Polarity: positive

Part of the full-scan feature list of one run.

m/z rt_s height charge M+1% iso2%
112.962 449 2.0e1 - - -
102.017 449 1.1e1 - - -
143.971 450 1.1e1 - - -
128.953 450 5.2e1 - - -
147.124 451 1.1e1 - - -
169.987 451 1.6e1 - - -
115.963 451 1.6e1 - - -
171.998 453 1.6e1 - - -
353.235 453 5.2e1 - - -
366.159 453 4.9e1 - - -
266.066 453 3.9e1 - - -
241.891 453 1.2e1 - - -
147.120 453 1.0e1 - - -
714.406 454 5.0e1 1 49 -
307.093 454 4.6e1 - - -
177.131 454 1.6e1 - - -
135.120 454 1.5e1 - - -
366.152 455 4.3e1 - - -
387.174 455 3.3e1 - - -
149.137 455 2.5e1 - - -
165.131 455 1.9e1 - - -
159.124 455 1.2e1 - - -
348.282 455 1.1e1 - - -
114.977 455 1.0e1 - - -
130.968 457 5.2e1 - - -
145.932 457 9.9e0 - - -
111.522 457 1.1e1 - - -
278.222 458 1.3e1 - - -
179.149 460 3.6e1 - - -
279.102 461 2.2e1 - - -
269.086 461 1.1e1 - - -
115.973 462 1.9e1 - - -
154.997 462 1.8e1 - - -
268.072 462 9.1e0 - - -
114.972 464 1.6e1 - - -
159.972 464 1.5e1 - - -
171.996 465 1.6e1 - - -
156.973 465 1.2e1 - - -
139.030 466 9.5e0 - - -
102.012 467 1.1e1 - - -
112.962 467 1.9e1 - - -
130.012 468 1.8e1 - - -
258.893 468 1.5e1 - - -
145.935 469 1.4e1 - - -
184.996 469 1.2e1 - - -
111.523 470 1.6e1 - - -
113.017 470 9.1e0 - - -
172.000 471 1.5e1 - - -
143.966 471 1.1e1 - - -
169.981 471 1.4e1 - - -
112.520 472 9.1e0 - - -
158.007 473 2.7e1 - - -
139.991 473 1.5e1 - - -
236.943 473 9.1e0 - - -
638.241 474 1.8e1 - - -
639.274 474 9.1e0 - - -
549.307 475 4.3e1 - - -
113.020 475 1.0e1 - - -
531.302 475 1.0e1 - - -
182.981 476 1.1e1 - - -
141.964 476 4.4e1 - - -
143.965 476 1.1e1 - - -
110.021 477 2.8e1 - - -
257.234 477 1.1e1 - - -
111.987 477 3.5e1 - - -
112.522 479 9.1e0 - - -
102.020 479 1.5e1 - - -
171.995 480 1.5e1 - - -
139.990 481 1.9e1 - - -
154.994 481 1.6e1 - - -
549.303 481 2.1e1 - - -
130.013 481 1.8e1 - - -
159.970 481 1.3e1 - - -
143.967 481 1.3e1 - - -
117.939 481 1.2e1 - - -
258.888 482 1.0e1 - - -
545.236 483 9.9e0 - - -
145.932 483 1.8e1 - - -
505.233 484 3.5e1 1 34 -
158.009 484 2.8e1 - - -
115.968 484 2.2e1 - - -
100.510 484 2.1e1 - - -
576.156 485 2.1e1 - - -
375.101 486 9.1e0 - - -
169.983 486 1.6e1 - - -
176.979 486 1.0e1 - - -
141.965 487 4.6e1 - - -
149.026 487 1.4e1 - - -
154.998 487 1.3e1 - - -
130.010 488 1.1e1 - - -
171.997 489 1.7e1 - - -
143.965 490 1.4e1 - - -
100.509 490 1.9e1 - - -
145.937 491 1.3e1 - - -
111.524 492 1.5e1 - - -
130.014 492 1.4e1 - - -
113.015 492 1.0e1 - - -
258.895 493 1.5e1 - - -
114.978 493 9.1e0 - - -
228.203 496 4.1e1 - - -
115.970 496 2.1e1 - - -
131.976 496 9.1e0 - - -
110.020 497 3.5e1 - - -
139.987 497 1.7e1 - - -
100.016 497 1.1e1 - - -
137.988 497 9.1e0 - - -
145.933 498 1.3e1 - - -
112.959 499 1.8e1 - - -
241.887 499 1.6e1 - - -
169.985 500 2.5e1 - - -
113.019 500 9.7e0 - - -
172.002 500 1.5e1 - - -
159.968 501 1.6e1 - - -
143.964 502 1.3e1 - - -
112.964 503 1.5e1 - - -
102.015 503 1.3e1 - - -
111.989 504 2.6e1 - - -
155.000 504 1.5e1 - - -
141.963 505 4.5e1 - - -
145.934 506 2.0e1 - - -
159.973 506 1.7e1 - - -
241.890 506 1.6e1 - - -
169.983 507 1.8e1 - - -
112.961 508 1.6e1 - - -
111.521 509 1.9e1 - - -
154.991 509 2.4e1 - - -
111.985 510 3.2e1 - - -
171.998 510 1.7e1 - - -
159.967 510 1.5e1 - - -
184.989 510 1.7e1 - - -
102.013 512 1.2e1 - - -
112.518 512 1.1e1 - - -
169.979 513 1.5e1 - - -
100.512 513 1.5e1 - - -
115.965 514 2.2e1 - - -
184.994 515 1.2e1 - - -
169.983 515 2.3e1 - - -
141.968 516 3.7e1 - - -
156.971 516 1.5e1 - - -
258.893 517 1.2e1 - - -
159.970 517 1.4e1 - - -
145.934 518 1.7e1 - - -
265.112 518 1.4e1 - - -
102.017 518 1.3e1 - - -
117.937 520 1.1e1 - - -
143.967 520 1.6e1 - - -
172.002 521 1.4e1 - - -
100.512 522 1.8e1 - - -
111.523 522 2.0e1 - - -
159.971 522 1.3e1 - - -
303.879 522 1.2e1 - - -
112.516 522 1.0e1 - - -
111.987 523 3.1e1 - - -
139.995 523 2.2e1 - - -
241.888 523 1.9e1 - - -
171.997 523 1.7e1 - - -
182.973 523 9.1e0 - - -
258.885 524 9.1e0 - - -
186.966 526 3.9e1 - - -
130.012 526 1.7e1 - - -
114.975 527 1.3e1 - - -
171.995 527 1.3e1 - - -
158.011 528 2.9e1 - - -
169.986 528 1.6e1 - - -
159.967 529 1.4e1 - - -
184.991 530 1.9e1 - - -
158.006 532 1.8e1 - - -
102.014 532 1.0e1 - - -
112.520 534 1.1e1 - - -
182.980 535 1.9e1 - - -
115.969 535 2.2e1 - - -
130.015 535 1.7e1 - - -
141.964 536 3.9e1 - - -
154.995 536 1.6e1 - - -
111.523 536 1.5e1 - - -
241.889 537 1.9e1 - - -
199.991 537 1.2e1 - - -
159.972 537 1.5e1 - - -
169.982 538 1.5e1 - - -
236.953 538 1.1e1 - - -
112.959 538 1.7e1 - - -
143.965 538 1.4e1 - - -
100.510 539 2.7e1 - - -
158.009 540 2.6e1 - - -
112.964 540 1.6e1 - - -
154.992 540 1.4e1 - - -
111.990 541 2.2e1 - - -
184.988 541 2.0e1 - - -
156.972 541 1.4e1 - - -
128.957 542 4.8e1 - - -
130.012 542 1.3e1 - - -
110.021 542 3.1e1 - - -
241.892 543 1.8e1 - - -
112.521 543 9.1e0 - - -
486.106 543 2.5e1 - - -
474.257 544 4.9e1 - - -
121.069 544 4.7e1 - - -
404.214 544 4.6e1 - - -
425.149 544 2.5e1 - - -
790.399 544 2.2e1 - - -
